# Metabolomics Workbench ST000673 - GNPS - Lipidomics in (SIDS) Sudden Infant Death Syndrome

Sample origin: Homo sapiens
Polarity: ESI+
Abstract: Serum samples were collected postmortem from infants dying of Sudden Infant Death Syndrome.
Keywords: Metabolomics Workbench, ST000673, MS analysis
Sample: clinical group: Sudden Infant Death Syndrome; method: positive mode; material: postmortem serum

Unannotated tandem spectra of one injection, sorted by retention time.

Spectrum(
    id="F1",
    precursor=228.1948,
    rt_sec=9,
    productMz=np.array([55.055, 67.053, 81.067, 85.036, 95.083, 109.096, 119.084, 126.058, 127.083, 133.096, 147.111, 149.053, 151.139, 169.063, 175.141, 193.150, 211.090, 211.162]),
    rel_int=np.array([25, 45, 36, 20, 76, 47, 16, 18, 63, 16, 24, 51, 17, 17, 100, 68, 40, 82])
)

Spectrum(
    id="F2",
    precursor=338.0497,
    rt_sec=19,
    productMz=np.array([71.036, 73.033, 88.061, 90.059, 105.086, 124.035, 141.061, 143.059, 177.037, 179.034, 194.063, 196.061, 230.039, 232.036, 283.039, 285.036]),
    rel_int=np.array([12, 2, 15, 3, 4, 3, 3, 2, 95, 100, 4, 5, 7, 10, 5, 20])
)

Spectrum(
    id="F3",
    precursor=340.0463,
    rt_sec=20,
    productMz=np.array([71.038, 73.036, 88.065, 90.061, 105.091, 126.037, 141.066, 143.064, 177.043, 179.041, 181.037, 196.067, 232.044, 234.040, 285.046, 287.043, 323.206, 340.047]),
    rel_int=np.array([17, 8, 13, 7, 4, 3, 2, 3, 33, 100, 35, 5, 8, 7, 9, 13, 6, 5])
)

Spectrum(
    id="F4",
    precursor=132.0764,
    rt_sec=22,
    productMz=np.array([68.049, 69.070, 86.057, 86.095, 87.054, 87.077, 90.053, 114.062, 115.048, 132.073]),
    rel_int=np.array([1, 1, 2, 17, 3, 1, 49, 3, 1, 100])
)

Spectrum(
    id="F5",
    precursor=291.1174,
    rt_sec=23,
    productMz=np.array([96.925, 109.917, 116.891, 123.082, 150.976, 151.075, 171.116, 192.967, 192.989, 193.002, 208.961, 208.998, 209.013, 233.077, 256.169, 273.175, 274.172, 291.117]),
    rel_int=np.array([3, 2, 2, 3, 10, 3, 3, 2, 3, 8, 4, 3, 9, 2, 3, 4, 6, 100])
)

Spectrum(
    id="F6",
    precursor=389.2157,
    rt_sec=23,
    productMz=np.array([112.896, 114.893, 136.942, 166.949, 208.970, 209.015, 224.984, 257.177, 290.906, 290.942, 291.043, 291.080, 291.107, 306.915, 307.089, 329.077, 351.097, 372.240]),
    rel_int=np.array([18, 24, 20, 31, 13, 11, 12, 14, 15, 13, 17, 26, 11, 37, 100, 10, 16, 11])
)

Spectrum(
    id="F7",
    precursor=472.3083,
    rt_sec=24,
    productMz=np.array([59.053, 112.895, 136.939, 193.999, 210.876, 218.944, 234.923, 276.022, 276.894, 292.876, 316.920, 419.317, 437.255, 437.322, 454.284, 455.326, 463.819, 472.303]),
    rel_int=np.array([1, 12, 5, 2, 1, 3, 1, 1, 1, 20, 4, 2, 1, 2, 4, 7, 3, 100])
)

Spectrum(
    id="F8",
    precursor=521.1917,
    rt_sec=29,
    productMz=np.array([136.939, 171.103, 172.106, 229.142, 230.146, 258.179, 315.220, 316.222, 325.127, 341.139, 400.242, 428.272, 461.121, 485.317, 486.312, 503.326, 504.328, 521.193]),
    rel_int=np.array([2, 4, 3, 8, 5, 4, 5, 4, 3, 3, 5, 9, 3, 4, 92, 3, 19, 100])
)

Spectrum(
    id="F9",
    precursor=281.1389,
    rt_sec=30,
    productMz=np.array([57.036, 69.036, 85.031, 91.057, 105.072, 107.087, 111.044, 119.048, 119.089, 129.054, 133.067, 133.104, 135.082, 147.067, 235.170, 239.148, 263.163, 264.132]),
    rel_int=np.array([6, 14, 8, 6, 7, 31, 7, 3, 5, 12, 16, 4, 100, 12, 4, 7, 6, 3])
)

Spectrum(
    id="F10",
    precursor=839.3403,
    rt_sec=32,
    productMz=np.array([425.137, 453.167, 839.340]),
    rel_int=np.array([41, 100, 12])
)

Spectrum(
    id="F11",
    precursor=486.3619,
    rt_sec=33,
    productMz=np.array([59.052, 89.062, 100.114, 101.096, 103.078, 133.088, 145.123, 159.140, 189.148, 191.128, 203.167, 387.179, 393.288, 451.332, 451.351, 469.339, 477.839, 486.361]),
    rel_int=np.array([2, 4, 10, 2, 1, 3, 3, 4, 2, 2, 3, 3, 1, 1, 1, 25, 4, 100])
)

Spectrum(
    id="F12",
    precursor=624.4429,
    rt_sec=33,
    productMz=np.array([59.054, 89.061, 101.097, 133.087, 145.125, 147.105, 159.141, 177.112, 191.132, 203.167, 210.162, 293.190, 415.213, 571.415, 589.445, 615.928, 616.437, 624.439]),
    rel_int=np.array([1, 2, 1, 3, 3, 1, 3, 2, 2, 2, 1, 1, 2, 1, 1, 8, 2, 100])
)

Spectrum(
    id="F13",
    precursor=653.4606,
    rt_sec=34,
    productMz=np.array([89.063, 133.088, 145.122, 147.102, 159.140, 177.114, 189.149, 191.128, 203.164, 437.201, 453.168, 644.950, 645.455, 653.460]),
    rel_int=np.array([2, 4, 2, 2, 3, 2, 1, 2, 2, 4, 5, 7, 2, 100])
)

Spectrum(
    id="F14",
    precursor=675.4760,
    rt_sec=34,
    productMz=np.array([59.053, 89.061, 101.098, 133.085, 145.125, 147.104, 159.141, 177.115, 191.126, 415.212, 416.216, 425.133, 437.194, 453.170, 455.173, 666.960, 667.468, 675.475]),
    rel_int=np.array([1, 2, 1, 2, 2, 2, 2, 2, 2, 1, 2, 2, 37, 6, 1, 4, 1, 100])
)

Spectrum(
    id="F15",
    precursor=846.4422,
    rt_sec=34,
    productMz=np.array([119.087, 135.082, 281.140, 295.119, 397.203, 415.212, 432.238, 846.441]),
    rel_int=np.array([13, 5, 11, 3, 3, 100, 45, 17])
)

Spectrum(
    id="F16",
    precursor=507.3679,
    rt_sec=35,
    productMz=np.array([59.053, 89.061, 101.099, 103.080, 133.086, 145.122, 147.101, 159.139, 177.111, 189.150, 191.129, 203.165, 307.215, 425.138, 454.339, 498.855, 499.354, 507.370]),
    rel_int=np.array([3, 5, 2, 2, 6, 5, 3, 5, 3, 3, 2, 4, 2, 15, 5, 28, 3, 100])
)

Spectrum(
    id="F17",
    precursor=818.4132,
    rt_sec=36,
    productMz=np.array([119.086, 135.080, 267.123, 281.139, 387.181, 404.208, 415.212, 432.238, 818.410]),
    rel_int=np.array([12, 3, 2, 5, 26, 14, 100, 48, 24])
)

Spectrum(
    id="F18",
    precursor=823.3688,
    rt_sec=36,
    productMz=np.array([409.161, 437.193, 453.168, 823.362]),
    rel_int=np.array([26, 100, 4, 29])
)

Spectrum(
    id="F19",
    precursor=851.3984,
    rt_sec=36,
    productMz=np.array([437.192, 851.395]),
    rel_int=np.array([100, 22])
)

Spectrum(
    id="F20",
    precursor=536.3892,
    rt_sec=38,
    productMz=np.array([59.052, 89.061, 101.099, 103.079, 133.086, 145.122, 147.102, 159.138, 177.113, 189.150, 191.126, 203.164, 249.173, 453.171, 454.172, 527.878, 528.381, 536.390]),
    rel_int=np.array([4, 4, 3, 2, 4, 4, 4, 4, 3, 2, 4, 4, 4, 3, 40, 25, 6, 100])
)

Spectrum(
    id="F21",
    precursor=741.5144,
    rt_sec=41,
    productMz=np.array([89.062, 133.085, 145.122, 147.100, 159.139, 177.111, 189.148, 191.125, 203.163, 453.167, 455.170, 456.323, 733.001, 733.507, 739.144, 741.514]),
    rel_int=np.array([1, 2, 1, 1, 1, 1, 1, 1, 1, 2, 1, 1, 3, 1, 1, 100])
)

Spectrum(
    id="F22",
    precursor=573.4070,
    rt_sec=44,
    productMz=np.array([59.053, 89.061, 103.077, 115.114, 133.087, 145.122, 147.101, 159.138, 177.111, 189.146, 191.129, 203.165, 379.107, 453.158, 513.179, 556.414, 564.895, 565.395]),
    rel_int=np.array([8, 7, 4, 4, 7, 7, 5, 17, 4, 4, 5, 7, 8, 19, 100, 34, 27, 5])
)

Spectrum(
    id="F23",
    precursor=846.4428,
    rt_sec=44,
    productMz=np.array([119.086, 135.081, 281.140, 295.119, 397.203, 415.212, 432.239, 846.442]),
    rel_int=np.array([12, 4, 11, 3, 3, 100, 35, 12])
)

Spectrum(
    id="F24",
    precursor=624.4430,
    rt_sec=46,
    productMz=np.array([59.052, 89.062, 101.097, 133.086, 145.122, 147.101, 159.138, 177.112, 189.150, 191.130, 203.164, 235.152, 247.191, 437.199, 615.929, 616.424, 622.452, 624.442]),
    rel_int=np.array([1, 2, 1, 4, 2, 2, 2, 2, 1, 2, 2, 1, 1, 1, 8, 1, 1, 100])
)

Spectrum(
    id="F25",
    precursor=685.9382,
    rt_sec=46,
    productMz=np.array([89.060, 115.114, 119.088, 145.122, 159.135, 191.125, 415.210, 432.220, 433.219, 437.200, 438.191, 463.234, 579.325, 609.320, 626.131, 677.432, 680.119, 685.940]),
    rel_int=np.array([2, 1, 2, 2, 1, 1, 5, 4, 1, 2, 4, 1, 2, 1, 2, 3, 1, 100])
)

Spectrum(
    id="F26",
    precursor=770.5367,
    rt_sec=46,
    productMz=np.array([119.086, 283.170, 339.232, 415.211, 770.527]),
    rel_int=np.array([2, 27, 100, 8, 37])
)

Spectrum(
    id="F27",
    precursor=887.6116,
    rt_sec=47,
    productMz=np.array([59.064, 133.085, 159.134, 177.111, 437.194, 453.167, 473.264, 473.325, 887.601]),
    rel_int=np.array([1, 1, 1, 1, 2, 1, 38, 2, 100])
)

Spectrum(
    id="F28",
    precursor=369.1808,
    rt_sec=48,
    productMz=np.array([55.057, 83.051, 147.117, 175.014, 227.050, 257.055, 313.121, 334.238, 352.217, 352.267, 369.184]),
    rel_int=np.array([3, 10, 2, 7, 7, 7, 100, 3, 4, 4, 66])
)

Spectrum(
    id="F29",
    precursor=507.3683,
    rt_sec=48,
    productMz=np.array([59.052, 89.062, 103.077, 133.085, 145.121, 147.102, 159.136, 173.153, 177.111, 191.130, 203.163, 319.230, 381.247, 451.172, 489.369, 498.854, 499.365, 507.366]),
    rel_int=np.array([4, 4, 2, 4, 3, 3, 6, 2, 2, 4, 2, 2, 2, 2, 2, 24, 2, 100])
)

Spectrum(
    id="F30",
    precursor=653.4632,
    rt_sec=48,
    productMz=np.array([59.051, 89.061, 101.096, 103.076, 131.108, 133.086, 145.122, 147.101, 159.138, 177.113, 189.145, 191.127, 203.166, 235.154, 602.423, 644.951, 645.459, 653.461]),
    rel_int=np.array([1, 2, 1, 1, 1, 3, 2, 2, 3, 2, 1, 1, 1, 1, 1, 6, 1, 100])
)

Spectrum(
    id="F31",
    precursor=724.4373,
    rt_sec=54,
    productMz=np.array([310.235, 339.230, 437.194, 724.439]),
    rel_int=np.array([10, 3, 100, 27])
)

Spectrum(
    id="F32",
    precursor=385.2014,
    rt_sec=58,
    productMz=np.array([59.069, 105.070, 119.087, 133.065, 235.132, 251.130, 265.147, 325.173, 326.258, 367.194, 368.189]),
    rel_int=np.array([2, 6, 3, 100, 7, 38, 7, 4, 2, 5, 5])
)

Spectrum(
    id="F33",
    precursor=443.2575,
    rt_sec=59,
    productMz=np.array([59.063, 100.114, 101.109, 119.088, 133.067, 229.148, 257.172, 263.129, 264.121, 264.139, 265.226, 339.009, 398.199, 407.347, 407.367, 425.305, 426.245, 443.256]),
    rel_int=np.array([16, 7, 6, 5, 1, 3, 2, 3, 2, 1, 1, 2, 3, 1, 2, 2, 2, 100])
)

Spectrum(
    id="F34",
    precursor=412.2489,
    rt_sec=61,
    productMz=np.array([74.100, 83.087, 88.110, 100.113, 245.113, 341.282, 359.297, 371.154, 371.169, 377.305, 395.316, 412.249]),
    rel_int=np.array([2, 6, 3, 87, 3, 4, 10, 2, 9, 11, 4, 100])
)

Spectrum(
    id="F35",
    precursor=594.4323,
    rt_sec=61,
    productMz=np.array([59.052, 89.061, 103.075, 115.112, 133.086, 145.122, 147.101, 159.137, 177.112, 189.147, 191.130, 203.165, 217.179, 498.372, 577.275, 585.919, 586.419, 594.430]),
    rel_int=np.array([2, 2, 1, 1, 3, 2, 2, 5, 1, 1, 2, 3, 2, 1, 3, 14, 2, 100])
)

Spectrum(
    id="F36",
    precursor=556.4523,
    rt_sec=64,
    productMz=np.array([100.112, 133.084, 207.174, 261.116, 279.233, 347.293, 371.223, 389.309, 393.370, 405.372, 407.312, 457.260, 467.384, 485.398, 503.406, 521.417, 539.430, 556.445]),
    rel_int=np.array([4, 3, 3, 2, 3, 17, 7, 2, 3, 3, 3, 2, 7, 11, 20, 100, 37, 40])
)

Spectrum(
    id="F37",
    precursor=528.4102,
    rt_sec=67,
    productMz=np.array([89.061, 133.086, 159.137, 177.111, 203.164, 221.136, 229.215, 279.232, 371.226, 415.353, 457.367, 467.355, 475.376, 493.388, 511.387, 519.877, 520.374, 528.407]),
    rel_int=np.array([3, 5, 1, 3, 1, 2, 2, 1, 4, 1, 3, 1, 7, 11, 34, 7, 1, 100])
)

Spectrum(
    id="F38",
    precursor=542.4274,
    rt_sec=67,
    productMz=np.array([59.052, 100.113, 115.112, 117.093, 159.136, 161.116, 173.153, 184.074, 217.180, 231.197, 275.223, 327.196, 413.059, 483.245, 507.381, 525.181, 525.238, 525.399]),
    rel_int=np.array([14, 6, 10, 5, 9, 6, 35, 6, 12, 8, 7, 6, 6, 5, 9, 37, 5, 100])
)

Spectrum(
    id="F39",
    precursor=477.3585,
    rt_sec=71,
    productMz=np.array([59.052, 89.061, 103.077, 147.100, 159.137, 175.112, 175.118, 191.123, 205.144, 299.728, 326.120, 419.189, 436.119, 441.375, 459.382, 460.289, 468.845, 477.357]),
    rel_int=np.array([6, 2, 2, 3, 2, 2, 2, 2, 2, 3, 5, 2, 5, 4, 2, 8, 20, 100])
)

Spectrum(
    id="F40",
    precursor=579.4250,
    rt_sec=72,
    productMz=np.array([59.052, 89.064, 145.122, 147.101, 159.140, 203.164, 217.180, 219.157, 247.184, 301.140, 314.739, 400.283, 452.176, 562.272, 562.420, 570.913, 571.422, 579.426]),
    rel_int=np.array([1, 1, 1, 2, 2, 1, 1, 1, 1, 18, 1, 1, 3, 1, 2, 10, 2, 100])
)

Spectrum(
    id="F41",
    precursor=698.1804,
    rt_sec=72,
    productMz=np.array([521.139, 594.168, 638.158, 656.167, 698.178]),
    rel_int=np.array([12, 21, 100, 8, 49])
)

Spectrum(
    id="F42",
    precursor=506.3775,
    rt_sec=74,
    productMz=np.array([59.052, 89.061, 145.124, 147.103, 159.139, 161.116, 173.159, 203.162, 205.144, 217.177, 365.251, 421.310, 471.344, 489.185, 489.351, 497.866, 498.374, 506.380]),
    rel_int=np.array([5, 3, 4, 4, 9, 3, 4, 6, 4, 4, 3, 4, 4, 7, 4, 41, 6, 100])
)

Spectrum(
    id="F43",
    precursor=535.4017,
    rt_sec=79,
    productMz=np.array([59.062, 159.135, 219.135, 255.154, 283.188, 339.251, 391.284, 404.283, 494.090, 499.362, 500.389, 517.379, 518.211, 518.394, 526.893, 527.389, 533.717, 535.398]),
    rel_int=np.array([2, 1, 1, 1, 1, 20, 1, 1, 1, 1, 1, 1, 1, 3, 4, 1, 1, 100])
)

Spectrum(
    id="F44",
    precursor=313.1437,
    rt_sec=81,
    productMz=np.array([91.055, 121.029, 127.084, 149.024, 173.135, 205.086, 205.154, 212.128, 239.071, 243.133, 278.232, 281.205, 296.167, 296.254]),
    rel_int=np.array([80, 4, 3, 100, 4, 42, 2, 7, 12, 2, 3, 4, 3, 7])
)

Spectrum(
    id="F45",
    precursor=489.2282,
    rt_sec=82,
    productMz=np.array([59.063, 105.072, 119.084, 211.131, 249.120, 301.218, 389.276, 392.348, 416.216, 418.373, 418.394, 433.111, 436.390, 471.346, 472.294, 472.363, 472.403, 489.228]),
    rel_int=np.array([21, 4, 6, 2, 3, 2, 2, 3, 18, 2, 2, 4, 5, 5, 44, 2, 5, 100])
)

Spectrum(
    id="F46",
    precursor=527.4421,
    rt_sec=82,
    productMz=np.array([59.064, 59.090, 113.097, 119.087, 198.056, 219.180, 302.238, 342.179, 354.289, 385.267, 386.277, 426.150, 468.280, 474.383, 509.287, 510.380, 525.785, 527.441]),
    rel_int=np.array([38, 1, 6, 1, 1, 1, 1, 2, 1, 2, 14, 2, 4, 2, 14, 4, 1, 100])
)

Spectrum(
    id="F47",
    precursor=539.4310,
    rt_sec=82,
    productMz=np.array([223.170, 279.229, 343.266, 361.275, 375.364, 379.282, 391.357, 405.378, 457.400, 467.389, 468.391, 485.397, 486.396, 503.410, 504.411, 521.419, 522.423, 539.431]),
    rel_int=np.array([5, 4, 6, 4, 4, 7, 12, 3, 4, 9, 6, 6, 10, 33, 44, 100, 17, 52])
)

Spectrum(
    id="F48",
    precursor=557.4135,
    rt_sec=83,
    productMz=np.array([343.265, 344.266, 380.287, 391.359, 392.359, 394.378, 406.375, 458.404, 468.394, 486.402, 504.414, 522.424, 540.435, 548.896]),
    rel_int=np.array([2, 4, 4, 2, 8, 3, 3, 3, 6, 7, 30, 100, 42, 2])
)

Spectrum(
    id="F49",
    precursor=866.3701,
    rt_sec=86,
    productMz=np.array([521.145, 594.172, 638.160, 656.172, 866.366]),
    rel_int=np.array([5, 12, 96, 7, 100])
)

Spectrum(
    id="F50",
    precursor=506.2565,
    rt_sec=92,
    productMz=np.array([105.070, 119.047, 181.120, 215.105, 247.097, 249.114, 363.299, 364.291, 365.274, 365.312, 369.172, 383.144, 425.331, 470.399, 471.342, 489.226, 489.346, 506.263]),
    rel_int=np.array([27, 6, 3, 3, 3, 11, 3, 4, 3, 4, 18, 6, 3, 9, 9, 100, 6, 47])
)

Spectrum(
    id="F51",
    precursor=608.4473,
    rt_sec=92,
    productMz=np.array([147.096, 191.127, 277.210, 279.233, 321.233, 390.165, 423.311, 503.407, 537.457, 548.334, 549.225, 555.421, 555.449, 573.458, 590.432, 591.465, 599.939, 608.447]),
    rel_int=np.array([4, 3, 3, 3, 3, 3, 3, 3, 7, 8, 5, 3, 12, 18, 14, 12, 11, 100])
)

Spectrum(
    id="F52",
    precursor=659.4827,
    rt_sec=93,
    productMz=np.array([59.053, 131.108, 133.084, 147.101, 159.138, 161.117, 173.154, 217.180, 349.275, 581.352, 599.351, 617.183, 618.183, 621.346, 642.479, 650.965, 657.375, 659.481]),
    rel_int=np.array([2, 1, 1, 1, 2, 1, 1, 1, 1, 4, 6, 2, 15, 1, 1, 6, 3, 100])
)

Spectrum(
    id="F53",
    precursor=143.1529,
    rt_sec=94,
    productMz=np.array([59.064, 60.048, 84.082, 101.108, 102.092, 143.156]),
    rel_int=np.array([12, 1, 5, 11, 3, 100])
)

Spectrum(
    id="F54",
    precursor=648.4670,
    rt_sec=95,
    productMz=np.array([131.069, 133.090, 221.156, 257.177, 271.191, 305.248, 315.217, 343.247, 357.263, 441.276, 527.359, 555.383, 588.411, 613.429, 631.210, 631.341, 631.439, 648.467]),
    rel_int=np.array([2, 2, 3, 4, 7, 3, 3, 7, 8, 3, 19, 4, 3, 62, 3, 3, 30, 100])
)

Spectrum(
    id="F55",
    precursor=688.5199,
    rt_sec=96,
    productMz=np.array([89.061, 133.087, 177.113, 221.141, 265.162, 459.277, 503.310, 671.397, 671.502, 679.986, 688.517]),
    rel_int=np.array([1, 4, 2, 1, 1, 1, 12, 8, 4, 1, 100])
)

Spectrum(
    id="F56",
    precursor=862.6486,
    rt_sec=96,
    productMz=np.array([104.109, 115.113, 133.087, 159.140, 173.154, 191.130, 379.280, 475.231, 478.263, 481.327, 493.244, 518.322, 534.295, 802.493, 845.616, 858.974, 859.909, 862.647]),
    rel_int=np.array([1, 1, 1, 2, 2, 1, 1, 2, 1, 1, 1, 1, 15, 1, 4, 1, 1, 100])
)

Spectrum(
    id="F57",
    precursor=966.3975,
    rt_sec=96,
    productMz=np.array([459.252, 518.323, 519.327, 520.328, 521.144, 594.172, 638.159, 656.170, 966.400]),
    rel_int=np.array([1, 12, 3, 1, 3, 7, 62, 4, 100])
)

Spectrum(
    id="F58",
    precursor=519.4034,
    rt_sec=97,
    productMz=np.array([104.108, 105.111, 146.981, 313.278, 314.275, 459.247, 460.252, 501.395, 502.337, 519.396]),
    rel_int=np.array([7, 2, 5, 2, 9, 20, 100, 4, 2, 38])
)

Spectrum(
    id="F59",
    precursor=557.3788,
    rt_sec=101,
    productMz=np.array([59.064, 89.061, 133.085, 134.091, 177.112, 277.132, 279.229, 280.233, 284.182, 371.228, 372.230, 486.400, 499.346, 504.413, 522.424, 539.437, 540.430, 557.373]),
    rel_int=np.array([6, 7, 16, 5, 7, 5, 6, 10, 5, 29, 41, 10, 5, 18, 70, 10, 63, 100])
)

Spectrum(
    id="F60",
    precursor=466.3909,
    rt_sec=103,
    productMz=np.array([151.116, 189.163, 207.175, 223.162, 279.233, 291.234, 319.231, 371.333, 385.347, 387.325, 389.339, 395.328, 403.358, 407.268, 413.340, 431.349, 449.362, 466.385]),
    rel_int=np.array([2, 4, 6, 3, 3, 3, 3, 5, 3, 4, 23, 12, 22, 5, 63, 63, 100, 71])
)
